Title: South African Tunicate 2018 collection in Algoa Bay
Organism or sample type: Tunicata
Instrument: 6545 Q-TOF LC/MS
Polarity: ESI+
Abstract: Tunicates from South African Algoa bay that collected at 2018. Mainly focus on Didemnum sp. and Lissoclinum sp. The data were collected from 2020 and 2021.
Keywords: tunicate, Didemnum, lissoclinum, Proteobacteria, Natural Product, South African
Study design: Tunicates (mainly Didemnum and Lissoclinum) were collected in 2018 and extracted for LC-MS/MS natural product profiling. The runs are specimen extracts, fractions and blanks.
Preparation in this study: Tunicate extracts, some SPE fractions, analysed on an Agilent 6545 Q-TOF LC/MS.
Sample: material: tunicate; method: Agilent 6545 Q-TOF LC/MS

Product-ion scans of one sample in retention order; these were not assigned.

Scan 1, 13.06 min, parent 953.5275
MZ         rel. int.
155.1060   0.042
179.1077   0.039
561.2197   0.048
618.2313   0.035
629.1994   0.030
643.2046   0.544
644.2070   0.236
645.2104   0.142
646.2003   0.042
664.1932   0.041
672.2782   0.034
675.2289   1.000
676.2335   0.895
677.2325   0.410
678.1911   0.032
678.2292   0.068
885.5935   0.039
896.5263   0.051
908.0464   0.038
922.7800   0.027
936.6124   0.030
953.5265   0.731

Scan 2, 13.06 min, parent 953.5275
MZ         rel. int.
221.1505   0.031
435.2693   0.031
437.2603   0.038
544.1851   0.030
571.1821   0.083
572.1907   0.029
576.2103   0.038
583.1859   0.148
584.1851   0.091
599.2081   0.066
600.2202   0.040
616.2136   0.042
617.2192   0.095
618.2235   0.058
627.2065   0.032
643.2043   1.000
644.2078   0.702
645.2073   0.275
646.2120   0.098
675.2334   0.127
676.2313   0.168
677.2361   0.045

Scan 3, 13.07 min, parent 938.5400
MZ         rel. int.
525.2105   0.124
526.2168   0.023
528.2103   0.022
555.1866   0.236
556.1900   0.137
557.1866   0.074
568.1917   0.022
569.1893   0.021
601.2294   1.000
602.2326   0.699
603.2319   0.274
604.2309   0.105
628.2155   0.064
629.2258   0.069
630.2150   0.021
630.2379   0.023
631.2249   0.020
661.2462   0.020
880.5322   0.025

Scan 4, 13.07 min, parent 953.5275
MZ         rel. int.
155.1058   0.036
521.1758   0.045
527.1854   0.036
555.1923   0.023
558.2137   0.065
571.1904   0.021
583.1735   0.041
630.2065   0.041
643.2040   0.296
644.2065   0.366
645.2001   0.097
646.2106   0.031
675.2274   1.000
676.2336   0.598
677.2337   0.230
678.2358   0.046
837.5101   0.023
888.5748   0.029
888.6168   0.021
953.5268   0.527

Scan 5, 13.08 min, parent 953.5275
MZ         rel. int.
537.1747   0.052
539.1937   0.032
540.1953   0.050
542.2114   0.028
558.2094   0.052
571.1827   0.073
572.1805   0.040
583.1827   0.157
584.1841   0.114
585.1950   0.069
599.2170   0.068
600.2114   0.041
601.1909   0.043
616.2131   0.047
617.2210   0.145
643.2034   1.000
644.2080   0.647
645.2071   0.369
646.2095   0.064
675.2330   0.071
676.2344   0.044
677.2369   0.061

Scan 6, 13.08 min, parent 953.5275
MZ         rel. int.
499.1566   0.236
511.2014   0.223
513.1680   0.218
523.1951   0.252
537.1757   0.408
539.1885   0.554
540.1931   0.315
544.1894   0.238
545.1962   0.353
555.1844   0.337
557.1915   0.284
571.1816   0.440
572.1824   0.564
573.1910   0.365
583.1800   1.000
584.1883   0.393
585.1874   0.283
601.1922   0.268
602.1933   0.227
643.2064   0.616
644.2062   0.863
645.2071   0.493

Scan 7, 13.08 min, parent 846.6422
MZ         rel. int.
83.0856    0.078
135.1182   0.053
157.1012   0.086
165.0885   0.050
173.1315   0.051
197.1171   0.058
207.1377   0.058
209.1287   0.043
215.1444   0.051
237.1600   0.043
264.1513   0.043
299.1934   0.056
315.2084   0.042
361.2091   0.073
369.1809   0.052
371.2294   0.044
427.2640   0.042
455.2893   0.043
479.2570   0.043
539.2360   0.042
640.5475   0.045
846.6442   1.000

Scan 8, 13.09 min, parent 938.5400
MZ         rel. int.
469.1872   0.056
513.1750   0.148
514.1782   0.063
515.1861   0.026
525.2136   0.263
526.2151   0.217
527.2104   0.118
528.2118   0.026
529.2065   0.036
542.2081   0.037
555.1889   0.094
556.1840   0.057
557.1859   0.036
558.2117   0.025
586.2039   0.052
587.2130   0.038
601.2296   1.000
602.2330   0.600
603.2308   0.314
604.2332   0.078
605.2341   0.021

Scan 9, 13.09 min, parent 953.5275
MZ         rel. int.
281.1862   0.039
324.8993   0.043
521.1852   0.066
555.1791   0.043
570.1693   0.027
583.1777   0.037
589.8275   0.047
595.3740   0.055
611.1738   0.043
615.2099   0.039
629.2021   0.041
643.2036   0.539
644.2061   0.294
645.2061   0.186
646.1992   0.027
675.2290   1.000
676.2330   0.703
677.2332   0.253
789.5254   0.031
836.5150   0.063
912.5536   0.031
953.5251   0.681

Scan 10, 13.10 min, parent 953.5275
MZ         rel. int.
511.1594   0.037
511.1977   0.041
537.1771   0.031
541.2041   0.044
556.1877   0.033
558.2042   0.072
559.2183   0.054
571.1809   0.070
572.1880   0.031
583.1818   0.123
584.1870   0.068
599.2151   0.038
616.2173   0.051
618.2305   0.031
627.2084   0.041
643.2038   1.000
644.2071   0.624
645.2057   0.376
646.2117   0.165
675.2276   0.207
676.2302   0.098
677.2422   0.080

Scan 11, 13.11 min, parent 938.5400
MZ         rel. int.
69.0344    0.023
146.9815   0.033
147.1167   0.022
469.1846   0.067
513.1798   0.136
514.1779   0.060
515.1783   0.034
523.2017   0.031
525.2125   0.335
526.2153   0.263
527.2109   0.097
528.2086   0.060
555.1867   0.168
556.1914   0.067
586.2049   0.107
587.2102   0.069
601.2294   1.000
602.2316   0.630
603.2293   0.277
604.2300   0.062

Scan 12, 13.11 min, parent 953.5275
MZ         rel. int.
485.1775   0.022
511.1584   0.039
555.1886   0.053
559.2118   0.021
583.1852   0.029
643.2037   0.344
644.2070   0.133
645.2058   0.078
675.2288   1.000
676.2338   0.453
677.2366   0.254
678.2354   0.068
837.5103   0.035
891.6298   0.025
953.5282   0.525

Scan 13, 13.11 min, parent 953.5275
MZ         rel. int.
136.0913   0.033
511.1627   0.038
521.1799   0.059
539.1889   0.056
541.1957   0.041
571.1771   0.115
572.1855   0.041
583.1803   0.093
584.1845   0.058
585.1891   0.057
600.2174   0.055
616.2109   0.030
617.2214   0.038
618.2205   0.029
619.2240   0.042
643.2032   1.000
644.2067   0.723
645.2051   0.376
646.2150   0.095
675.2309   0.150
676.2299   0.107
677.2419   0.108

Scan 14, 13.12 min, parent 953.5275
MZ         rel. int.
511.1614   0.182
530.1760   0.183
538.1812   0.261
539.1876   0.362
540.1946   0.246
541.1763   0.187
543.1887   0.441
544.1885   0.336
555.1883   0.258
556.1930   0.240
570.1759   0.211
571.1873   0.492
572.1840   0.365
583.1794   0.678
584.1843   0.407
585.1885   0.309
615.2105   0.332
616.2168   0.250
617.2184   0.281
643.2007   1.000
644.2070   0.636
645.2047   0.376

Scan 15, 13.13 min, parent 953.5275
MZ         rel. int.
138.1015   0.037
258.1365   0.036
537.1802   0.046
543.1870   0.041
556.1873   0.031
559.2078   0.037
571.1804   0.061
583.1850   0.046
584.1869   0.087
585.1856   0.051
615.2424   0.036
616.2165   0.085
617.2168   0.075
618.2228   0.033
643.2035   1.000
644.2085   0.608
645.2089   0.360
646.2049   0.086
675.2306   0.102
676.2332   0.165
677.2305   0.097
678.2368   0.038

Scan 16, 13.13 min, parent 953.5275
MZ         rel. int.
511.1616   0.264
512.2036   0.450
537.1757   0.233
538.1822   0.306
539.1902   0.550
540.1973   0.391
541.1967   0.261
543.1909   1.000
544.1940   0.265
556.1917   0.283
571.1868   0.288
572.1834   0.366
583.1835   0.727
584.1898   0.411
585.1860   0.223
599.2084   0.271
601.1909   0.230
616.2167   0.280
617.2184   0.305
643.2066   0.710
644.2054   0.816
645.2056   0.515

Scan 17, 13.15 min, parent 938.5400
MZ         rel. int.
525.2073   0.020
526.3677   0.032
555.1873   0.088
556.1861   0.027
585.2221   0.022
586.1960   0.031
601.2328   0.171
602.2335   0.156
603.2371   0.054
609.4146   0.018
628.2161   0.091
629.2178   0.035
630.2160   0.071
660.2433   0.222
661.2421   0.327
662.2529   0.121
663.2455   0.019
879.5244   0.151
880.5303   0.130
881.5304   0.040
909.5213   0.024
938.5401   1.000

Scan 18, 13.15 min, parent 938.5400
MZ         rel. int.
525.2133   0.074
526.2109   0.020
555.1887   0.126
556.1872   0.098
557.1865   0.070
601.2296   1.000
602.2318   0.589
603.2300   0.198
604.2305   0.091
628.2151   0.068
629.2220   0.023
630.2205   0.028
660.2416   0.042
879.5230   0.030
880.5306   0.025
881.5334   0.024

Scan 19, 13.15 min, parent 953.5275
MZ         rel. int.
517.2886   0.025
527.1930   0.057
560.2162   0.031
585.1798   0.037
600.2195   0.021
643.2016   0.523
644.2075   0.256
645.2088   0.054
646.2089   0.034
675.2304   1.000
675.3533   0.028
676.2319   0.486
677.2313   0.207
678.2380   0.088
679.2460   0.030
680.0405   0.023
837.4993   0.025
895.5273   0.032
896.5165   0.021
898.5670   0.020
909.5600   0.038
953.5257   0.464

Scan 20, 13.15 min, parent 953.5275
MZ         rel. int.
539.1895   0.036
543.1881   0.053
556.1915   0.040
559.2131   0.032
571.1853   0.038
572.1926   0.047
583.1843   0.059
585.1830   0.061
601.2263   0.040
615.2018   0.031
616.2119   0.111
617.2163   0.085
618.2263   0.066
627.2067   0.051
643.2038   1.000
644.2077   0.564
645.2101   0.314
646.2107   0.141
675.2324   0.195
676.2307   0.150
677.2357   0.038
678.2375   0.051

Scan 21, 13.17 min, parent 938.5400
MZ         rel. int.
161.0060   0.027
441.1924   0.032
496.1704   0.036
513.1810   0.164
514.1746   0.087
515.1773   0.032
524.2034   0.034
525.2126   0.295
526.2164   0.144
527.2056   0.103
528.2018   0.064
555.1862   0.096
557.1904   0.032
567.2328   0.034
574.2393   0.029
586.2056   0.063
587.2091   0.056
588.2082   0.029
601.2289   1.000
602.2319   0.764
603.2314   0.322
604.2314   0.086

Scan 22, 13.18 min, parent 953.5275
MZ         rel. int.
211.1470   0.023
309.2437   0.020
487.5332   0.023
539.1881   0.031
583.1816   0.054
618.2225   0.038
627.2114   0.031
643.2030   0.294
644.2057   0.139
645.2079   0.101
675.2299   1.000
676.2356   0.546
677.2331   0.268
678.2364   0.032
838.5005   0.029
863.5610   0.022
911.5552   0.022
953.5281   0.542

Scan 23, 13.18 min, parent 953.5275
MZ         rel. int.
529.1650   0.042
539.1862   0.047
543.1859   0.048
555.1857   0.091
558.2086   0.056
571.1825   0.088
583.1821   0.085
584.1821   0.080
585.1957   0.104
600.2124   0.052
615.2110   0.094
616.2250   0.066
617.2214   0.093
618.2156   0.040
643.2025   1.000
644.2067   0.777
645.2046   0.425
647.2012   0.040
675.2300   0.256
676.2330   0.426
677.2331   0.143
678.2347   0.048

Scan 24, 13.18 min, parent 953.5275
MZ         rel. int.
511.1580   0.177
511.1943   0.164
512.1608   0.198
512.2037   0.230
539.1901   0.667
540.1975   0.243
541.2005   0.273
543.1877   0.457
544.1906   0.400
556.1887   0.176
565.1707   0.219
567.1730   0.166
570.1742   0.182
571.1792   0.321
583.1816   0.526
584.1860   0.177
586.1776   0.221
616.2197   0.200
617.2170   0.246
643.2019   1.000
644.2094   0.438
645.2060   0.539

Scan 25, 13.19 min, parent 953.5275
MZ         rel. int.
270.0300   0.052
540.1964   0.055
557.2086   0.052
559.2097   0.074
571.1887   0.077
573.1788   0.052
583.1800   0.100
584.1852   0.097
602.1964   0.045
603.1960   0.055
615.2097   0.071
616.2170   0.105
617.2233   0.056
618.2206   0.077
627.2088   0.043
643.2037   1.000
644.2062   0.779
645.2074   0.406
646.2087   0.126
675.2286   0.328
676.2318   0.258
677.2335   0.062

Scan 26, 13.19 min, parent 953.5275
MZ         rel. int.
511.1591   0.331
512.1672   0.299
527.1570   0.302
530.1774   0.408
538.1799   0.421
539.1921   0.418
540.1996   0.480
541.2073   0.323
543.1830   0.962
544.1896   0.346
545.1920   0.534
571.1766   0.391
572.1839   0.354
573.1934   0.291
583.1805   0.886
584.1855   0.557
597.1945   0.262
615.2080   0.313
616.2186   0.377
643.2048   1.000
644.2065   0.692
645.2095   0.288

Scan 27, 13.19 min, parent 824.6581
MZ         rel. int.
128.1151   0.034
143.0862   0.023
144.0879   0.044
229.1634   0.020
259.1717   0.026
281.1875   0.051
315.1971   0.019
388.2583   0.052
403.2949   0.015
405.3366   0.048
425.2457   0.027
428.3007   0.043
502.3347   0.027
528.3418   0.054
567.3678   0.026
582.3864   0.051
732.5118   0.036
732.5579   0.022
778.5666   0.017
792.6104   0.038
806.5830   0.080
824.6582   1.000

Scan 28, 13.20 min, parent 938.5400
MZ         rel. int.
469.1846   0.020
499.3179   0.014
555.1849   0.047
556.1787   0.030
565.3680   0.037
601.2281   0.252
602.2363   0.046
603.2374   0.029
604.2195   0.026
610.3596   0.014
628.2151   0.082
629.2208   0.087
660.2420   0.275
661.2450   0.211
662.2439   0.052
663.2505   0.039
879.5249   0.122
880.5289   0.137
881.5267   0.094
882.5336   0.028
923.8793   0.026
938.5389   1.000

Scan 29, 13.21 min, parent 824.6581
MZ         rel. int.
109.1002   0.048
110.1026   0.021
121.0992   0.059
161.1316   0.028
187.1145   0.010
195.1149   0.025
199.1462   0.027
231.1171   0.023
287.2554   0.012
408.2926   0.014
425.2819   0.038
443.2627   0.021
480.3519   0.018
534.3807   0.012
543.2139   0.041
582.4642   0.037
585.3289   0.011
599.3533   0.016
657.4877   0.034
758.5919   0.009
760.5334   0.011
824.6559   1.000

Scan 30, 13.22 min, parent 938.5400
MZ         rel. int.
113.0979   0.030
292.1327   0.056
584.2261   0.031
596.3833   0.036
601.2272   0.518
602.2344   0.094
603.2305   0.046
611.4326   0.034
628.2149   0.105
629.2277   0.056
630.2132   0.041
631.2234   0.041
660.2397   0.421
661.2488   0.166
662.2428   0.150
663.2500   0.057
870.6201   0.026
879.5250   0.279
880.5282   0.315
881.5255   0.074
907.5158   0.027
938.5389   1.000
